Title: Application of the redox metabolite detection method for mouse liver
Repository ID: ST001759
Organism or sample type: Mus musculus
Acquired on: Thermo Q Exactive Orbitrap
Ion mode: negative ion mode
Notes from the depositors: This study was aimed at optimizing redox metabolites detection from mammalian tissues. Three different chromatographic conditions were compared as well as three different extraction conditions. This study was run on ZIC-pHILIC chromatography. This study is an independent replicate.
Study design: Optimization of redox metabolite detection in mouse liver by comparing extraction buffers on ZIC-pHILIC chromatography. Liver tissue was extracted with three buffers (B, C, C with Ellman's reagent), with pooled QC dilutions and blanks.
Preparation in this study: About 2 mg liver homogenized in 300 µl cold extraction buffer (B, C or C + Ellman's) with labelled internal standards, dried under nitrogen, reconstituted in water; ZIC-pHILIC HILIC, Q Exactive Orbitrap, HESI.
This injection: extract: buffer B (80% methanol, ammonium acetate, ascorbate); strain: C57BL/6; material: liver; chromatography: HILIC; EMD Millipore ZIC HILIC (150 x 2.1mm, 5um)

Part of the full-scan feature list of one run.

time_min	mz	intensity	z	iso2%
11.28	541.034	3.8e4	-	-
11.28	337.000	3.6e4	-	-
11.28	289.068	3.3e4	-	-
11.28	209.030	2.5e4	-	-
11.28	138.980	2.5e4	-	-
11.28	126.020	2.2e4	-	-
11.28	165.997	2.0e4	-	-
11.28	125.097	2.0e4	-	-
11.28	168.013	2.0e4	-	-
11.28	281.004	1.9e4	-	-
11.30	378.982	7.7e4	-	-
11.30	349.055	6.9e4	-	-
11.32	744.087	5.4e4	-	-
11.32	429.088	4.2e4	-	-
11.32	296.937	2.9e4	-	-
11.32	93.019	2.3e4	-	-
11.32	220.983	1.9e4	-	-
11.32	271.057	1.9e4	-	-
11.32	141.019	1.9e4	-	-
11.32	355.089	1.9e4	-	-
11.36	425.081	7.1e4	1	-
11.36	223.134	2.3e4	-	-
11.36	201.077	2.0e4	-	-
11.38	371.539	9.2e4	2	-
11.39	326.074	3.8e4	-	-
11.39	268.050	3.8e4	-	-
11.39	142.981	2.7e4	-	-
11.39	745.090	2.3e4	-	-
11.41	535.084	5.4e4	-	-
11.43	665.217	4.4e4	-	-
11.43	203.056	4.3e4	-	-
11.43	653.158	3.8e4	1	-
11.43	111.045	3.3e4	-	-
11.43	221.182	3.1e4	-	-
11.43	356.388	2.5e4	-	-
11.43	197.155	2.1e4	-	-
11.43	94.030	1.9e4	-	-
11.47	224.916	8.6e4	-	-
11.47	146.046	7.2e4	-	-
11.47	162.961	5.2e4	-	-
11.47	312.172	3.0e4	-	-
11.47	535.585	2.6e4	2	-
11.47	141.056	2.3e4	-	-
11.47	297.883	2.2e4	-	-
11.47	149.010	2.1e4	-	-
11.47	83.014	2.0e4	-	-
11.50	262.908	6.0e4	-	-
11.50	174.955	3.5e4	-	-
11.50	235.954	3.0e4	-	-
11.50	280.874	2.9e4	-	-
11.50	309.088	2.7e4	-	-
11.50	196.929	1.9e4	-	-
11.50	116.035	1.8e4	-	-
11.54	96.978	6.5e4	-	-
11.54	244.906	2.8e4	-	-
11.54	256.891	2.5e4	-	-
11.54	134.973	1.9e4	-	-
11.57	228.932	1.0e5	-	-
11.57	294.904	4.2e4	-	-
11.57	194.940	2.6e4	-	-
11.57	220.936	2.5e4	-	-
11.57	238.911	2.2e4	-	-
11.57	298.914	2.1e4	-	-
11.57	310.902	1.9e4	-	-
11.61	232.925	9.7e4	-	-
11.61	328.880	4.6e4	-	-
11.61	264.909	4.2e4	-	-
11.61	258.891	4.0e4	-	-
11.61	239.140	3.0e4	-	-
11.61	117.056	2.9e4	-	-
11.61	145.014	2.0e4	-	-
11.63	246.930	2.9e4	-	-
11.65	210.972	5.9e4	-	-
11.65	216.935	2.7e4	-	-
11.65	238.889	2.2e4	-	-
11.67	287.953	2.1e4	-	-
11.68	88.988	1.3e5	-	-
11.68	313.931	5.8e4	-	-
11.68	331.000	2.8e4	-	-
11.68	213.143	2.4e4	-	-
11.68	223.077	1.9e4	-	-
11.68	92.026	1.9e4	-	-
11.68	211.134	1.9e4	-	-
11.70	288.950	9.2e4	-	-
11.70	270.939	2.9e4	-	-
11.72	96.977	7.4e4	-	-
11.72	216.981	2.4e4	-	-
11.72	108.046	2.0e4	-	-
11.72	366.928	1.9e4	-	-
11.76	336.058	4.4e4	-	-
11.76	373.040	3.8e4	-	-
11.76	588.076	3.0e4	-	-
11.76	112.961	2.8e4	-	-
11.76	221.118	2.5e4	-	-
11.76	170.082	2.5e4	-	-
11.76	678.097	2.1e4	-	-
11.78	656.114	4.7e4	-	-
11.79	649.094	8.5e4	1	17
11.79	306.569	4.3e4	-	-
11.79	693.062	3.7e4	1	-
11.79	152.535	2.6e4	-	-
11.79	272.089	2.4e4	-	-
11.79	611.095	2.4e4	-	-
11.79	769.054	2.2e4	-	-
11.79	196.011	1.9e4	-	-
11.81	667.067	6.2e4	1	53
11.81	699.078	2.8e4	-	-
11.81	395.969	2.4e4	-	-
11.81	278.034	2.1e4	-	-
11.83	306.077	1.3e5	1	19
11.83	709.116	1.2e5	1	24
11.83	677.095	7.7e4	-	-
11.83	753.085	6.0e4	1	-
11.83	617.155	4.1e4	1	-
11.83	641.111	3.3e4	2	-
11.83	138.971	2.6e4	-	-
11.83	229.047	2.3e4	-	-
11.83	170.997	2.2e4	-	-
11.83	747.069	2.2e4	-	-
11.83	652.102	2.1e4	2	-
11.83	797.049	2.1e4	-	-
11.83	663.092	2.1e4	-	-
11.83	160.062	2.0e4	-	-
11.83	313.004	1.9e4	-	-
11.85	261.073	4.9e4	-	-
11.87	306.067	1.2e5	-	-
11.87	216.910	9.6e4	-	-
11.87	731.099	8.1e4	1	-
11.87	275.017	6.9e4	-	-
11.87	671.077	6.7e4	-	-
11.87	164.955	5.7e4	-	-
11.87	247.057	3.8e4	-	-
11.87	775.066	3.4e4	-	-
11.87	98.956	3.3e4	-	-
11.87	209.030	2.9e4	-	-
11.87	163.077	2.0e4	-	-
11.90	158.935	1.0e5	-	-
11.90	152.918	5.2e4	-	-
11.90	200.986	5.0e4	-	-
11.90	192.910	3.9e4	-	-
11.90	304.061	3.9e4	-	-
11.90	216.919	3.3e4	-	-
11.90	258.882	2.5e4	-	-
11.90	194.906	2.3e4	-	-
11.90	179.056	2.0e4	-	-
11.94	442.018	7.6e4	1	-
11.94	173.009	6.5e4	-	-
11.94	224.906	6.5e4	-	-
11.94	189.041	4.6e4	-	-
11.94	406.903	3.6e4	-	-
11.94	333.029	3.6e4	-	-
11.94	554.125	2.9e4	-	-
11.94	96.009	2.3e4	-	-
11.94	254.991	2.2e4	-	-
11.98	313.931	5.4e4	-	-
11.98	169.087	4.1e4	-	-
11.98	165.997	2.2e4	-	-
11.98	238.901	2.0e4	-	-
11.98	264.899	1.9e4	-	-
12.01	205.035	2.7e4	-	-
12.01	207.139	2.0e4	-	-
12.05	297.883	4.0e4	-	-
12.05	294.180	2.8e4	-	-
12.09	295.885	4.2e4	-	-
12.09	338.989	3.5e4	-	-
12.09	166.958	2.4e4	-	-
12.09	310.902	1.8e4	-	-
12.12	135.945	2.9e4	-	-
12.12	155.947	2.2e4	-	-
12.12	431.031	2.1e4	-	-
12.16	136.962	2.2e4	-	-
12.20	183.968	6.8e4	-	-
12.20	346.845	2.6e4	-	-
12.23	604.071	8.8e4	1	-
12.23	462.067	4.2e4	-	-
12.23	626.055	2.2e4	-	-
12.23	223.134	2.2e4	-	-
12.23	149.061	2.2e4	-	-
12.23	188.955	1.9e4	-	-
12.23	312.902	1.9e4	-	-
12.27	230.530	4.3e4	-	-
12.27	301.532	2.9e4	-	-
12.27	143.035	2.8e4	-	-
12.27	166.023	2.7e4	-	-
12.30	176.942	3.3e4	-	-
12.30	235.905	1.9e4	-	-
12.34	258.892	4.3e4	-	-
12.34	93.019	2.2e4	-	-
12.34	265.164	1.9e4	-	-
12.38	92.025	2.1e4	-	-
12.38	116.929	2.1e4	-	-
12.41	96.977	6.8e4	-	-
12.41	224.916	6.7e4	-	-
12.41	173.958	5.9e4	-	-
12.41	225.186	1.9e4	-	-
12.45	280.905	2.9e4	-	-
12.45	264.908	2.8e4	-	-
12.45	142.051	2.0e4	-	-
12.45	260.929	1.9e4	-	-
12.49	113.061	3.4e4	-	-
12.49	320.896	3.0e4	-	-
12.49	221.118	2.3e4	-	-
12.49	141.019	1.8e4	-	-
12.52	133.066	2.0e4	-	-
12.56	123.045	2.0e4	-	-
12.60	280.874	3.2e4	-	-
12.60	235.954	2.9e4	-	-
12.60	144.976	2.2e4	-	-
12.60	130.051	2.1e4	-	-
12.63	188.955	2.2e4	-	-
12.63	239.202	1.9e4	-	-
12.67	125.061	2.3e4	-	-
12.67	138.942	2.2e4	-	-
12.67	173.118	1.9e4	-	-
12.71	96.977	6.4e4	-	-
12.71	305.212	1.9e4	-	-
12.74	140.978	1.1e5	-	-
12.74	124.007	9.4e4	-	-
12.74	194.940	3.0e4	-	-
12.74	236.870	2.0e4	-	-
12.74	305.069	1.9e4	-	-
12.78	295.885	2.9e4	-	-
12.78	237.871	2.8e4	-	-
12.78	111.045	2.4e4	-	-
12.78	96.009	2.3e4	-	-
12.78	223.134	2.2e4	-	-
12.78	350.870	2.1e4	-	-
12.78	376.861	2.0e4	-	-
12.78	239.871	1.9e4	-	-
12.82	94.993	7.4e4	-	-
12.82	166.023	2.7e4	-	-
12.82	126.020	1.9e4	-	-
12.85	238.870	3.5e4	-	-
12.85	240.871	3.4e4	-	-
12.85	234.872	3.1e4	-	-
12.85	207.139	2.1e4	-	-
12.85	199.134	2.1e4	-	-
12.89	171.075	2.3e4	-	-
12.89	145.087	1.9e4	-	-
12.93	151.040	9.9e4	-	-
12.93	298.914	2.9e4	-	-
12.93	336.899	2.0e4	-	-
12.93	166.041	1.9e4	-	-
12.96	346.845	1.9e4	-	-
13.00	198.954	6.3e4	-	-
13.00	187.061	2.3e4	-	-
13.00	431.031	2.0e4	-	-
13.00	160.062	2.0e4	-	-
13.00	90.028	1.9e4	-	-
13.03	204.913	6.7e4	-	-
13.03	278.882	1.9e4	-	-
13.03	141.020	1.9e4	-	-
13.03	138.942	1.9e4	-	-
13.11	306.898	3.1e4	-	-
13.14	96.977	6.2e4	-	-
13.14	139.077	2.1e4	-	-
13.14	159.103	2.0e4	-	-
13.18	246.930	6.2e4	-	-
13.18	105.936	3.4e4	-	-
13.18	312.915	3.1e4	-	-
13.18	220.936	2.8e4	-	-
13.18	188.955	2.0e4	-	-
13.22	221.182	2.4e4	-	-
13.22	125.097	2.0e4	-	-
13.25	196.936	2.6e4	-	-
13.25	163.113	2.5e4	-	-
13.25	170.997	2.2e4	-	-
13.25	132.868	1.9e4	-	-
13.25	197.958	1.9e4	-	-
13.29	83.014	2.1e4	-	-
13.29	247.912	2.0e4	-	-
13.29	121.066	1.9e4	-	-
13.31	295.885	2.0e4	-	-
13.31	297.883	1.9e4	-	-
13.33	80.965	1.3e5	-	-
13.33	141.056	2.9e4	-	-
13.33	75.045	2.4e4	-	-
13.33	114.020	2.3e4	-	-
13.33	133.066	2.2e4	-	-
13.33	93.018	2.1e4	-	-
13.33	166.015	1.9e4	-	-
13.36	434.844	2.5e4	-	-
13.44	86.025	2.1e4	-	-
13.47	294.904	6.0e4	-	-
13.47	346.056	1.9e4	-	-
13.47	158.976	1.9e4	-	-
13.47	107.934	1.9e4	-	-
13.51	131.071	2.9e4	-	-
13.51	235.905	2.4e4	-	-
13.51	169.098	2.0e4	-	-
13.51	74.025	1.9e4	-	-
13.55	334.896	5.6e4	-	-
13.55	151.077	2.9e4	-	-
13.55	268.924	2.4e4	-	-
13.55	262.153	2.0e4	-	-
13.55	192.103	1.9e4	-	-
13.58	168.013	2.3e4	-	-
13.62	149.061	2.3e4	-	-
13.66	96.977	6.1e4	-	-
13.69	166.054	7.8e4	-	-
13.69	188.955	2.5e4	-	-
13.69	310.902	2.1e4	-	-
13.69	92.026	1.9e4	-	-
13.73	134.973	2.8e4	-	-
13.73	103.999	2.1e4	-	-
13.76	292.891	2.9e4	-	-
13.76	114.020	2.8e4	-	-
13.76	255.901	2.2e4	-	-
13.78	295.885	2.2e4	-	-
13.80	74.994	4.4e4	-	-
13.84	96.978	6.3e4	-	-
13.84	140.966	5.3e4	-	-
13.84	288.887	2.8e4	-	-
13.84	201.113	2.5e4	-	-
13.84	166.041	1.9e4	-	-
13.84	227.129	1.9e4	-	-
13.84	126.020	1.8e4	-	-
13.87	221.182	2.7e4	-	-
13.87	142.051	2.1e4	-	-
13.91	174.955	5.2e4	-	-
13.91	199.134	2.4e4	-	-
13.91	172.917	2.3e4	-	-
13.91	150.938	2.1e4	-	-
13.95	138.942	2.8e4	-	-
13.95	213.143	2.6e4	-	-
13.95	221.118	1.9e4	-	-
13.98	145.087	1.9e4	-	-
14.03	232.925	8.9e4	-	-
14.03	239.140	3.1e4	-	-
14.03	233.924	2.1e4	-	-
14.06	185.091	4.1e4	-	-
14.06	391.003	2.6e4	-	-
14.06	351.010	2.3e4	-	-
14.08	96.977	6.4e4	-	-
14.08	153.113	2.4e4	-	-
14.11	313.186	3.4e4	-	-
14.11	285.038	2.4e4	-	-
14.11	185.965	1.9e4	-	-
14.13	125.024	2.7e4	-	-
14.13	230.076	2.4e4	-	-
14.13	157.051	2.4e4	-	-
14.13	357.027	1.9e4	-	-
14.13	141.056	1.8e4	-	-
14.16	98.025	5.1e4	-	-
14.16	286.061	2.5e4	-	-
14.16	168.013	2.5e4	-	-
14.16	242.221	2.0e4	-	-
14.16	158.976	1.9e4	-	-
14.18	211.134	2.4e4	-	-
14.18	233.191	2.2e4	-	-
14.18	96.960	2.1e4	-	-
14.18	199.134	2.0e4	-	-
14.21	241.145	2.7e4	-	-
14.21	179.056	2.3e4	-	-
14.21	155.947	2.2e4	-	-
14.24	258.921	4.8e4	-	-
14.26	125.061	2.3e4	-	-
14.29	146.966	9.8e4	-	-
14.29	166.958	2.8e4	-	-
14.29	159.103	2.4e4	-	-
14.29	162.093	2.2e4	-	-
14.29	165.997	1.9e4	-	-
14.31	244.906	5.5e4	-	-
14.31	360.889	2.2e4	-	-
14.31	145.087	2.1e4	-	-
14.34	131.071	2.7e4	-	-
14.34	96.009	2.2e4	-	-
14.36	340.204	2.9e4	-	-
14.36	312.902	2.0e4	-	-
14.39	306.897	3.0e4	-	-
14.41	141.056	2.1e4	-	-
14.41	118.952	2.1e4	-	-
14.44	96.985	2.3e4	-	-
14.44	157.051	2.2e4	-	-
14.44	182.956	1.9e4	-	-
14.44	213.143	1.9e4	-	-
14.46	188.955	2.7e4	-	-
14.46	149.061	2.1e4	-	-
14.49	201.113	2.4e4	-	-
14.49	142.051	2.0e4	-	-
14.49	114.056	1.9e4	-	-
14.51	221.182	3.0e4	-	-
14.51	163.040	2.0e4	-	-
14.54	140.035	2.5e4	-	-
14.54	144.976	2.5e4	-	-
14.54	192.920	2.4e4	-	-
14.54	265.164	2.2e4	-	-
14.54	207.139	2.2e4	-	-
14.56	83.014	1.9e4	-	-
14.59	276.932	2.5e4	-	-
14.59	160.062	2.0e4	-	-
14.61	288.887	3.0e4	-	-
14.64	256.891	5.3e4	-	-
14.64	163.077	2.1e4	-	-
14.66	105.056	2.2e4	-	-
14.69	173.104	2.8e4	-	-
14.74	96.978	5.3e4	-	-
14.74	187.061	2.3e4	-	-
14.74	75.045	2.2e4	-	-
14.74	346.877	2.0e4	-	-
